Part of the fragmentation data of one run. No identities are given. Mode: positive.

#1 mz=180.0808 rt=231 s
#Product m/z, Abund
103.0755, 8
117.0547, 100
163.0966, 12
180.0809, 34

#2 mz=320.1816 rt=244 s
#Product m/z, Abund
111.0442, 4
165.0912, 4
169.1218, 5
179.0710, 4
193.0857, 6
207.0651, 4
211.0962, 6
225.0765, 4
239.0905, 4
246.1694, 5
249.1114, 4
253.0697, 4
257.1015, 6
267.0870, 7
267.1228, 7
285.0974, 10
285.1313, 5
288.1570, 6
288.1917, 8
302.1413, 6
302.1743, 7
320.1847, 100

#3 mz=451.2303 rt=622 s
#Product m/z, Abund
81.0702, 7
83.0859, 7
93.0699, 10
95.0854, 8
107.0856, 11
109.0646, 5
109.1016, 11
117.0549, 11
119.0853, 7
121.1016, 7
123.1166, 7
131.0855, 10
145.1017, 5
149.0958, 8
150.0994, 10
153.0911, 5
157.1229, 5
168.1101, 6
199.1334, 12
200.1372, 8
316.1837, 6
451.2239, 100

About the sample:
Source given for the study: environmental samples
Mass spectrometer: Q Exactive
Material: reef water dissolved organic matter
Setting: coral reef
Title: Moorea2021 Diel PearlJam Recharge
Keywords: Coral reefs, DOM
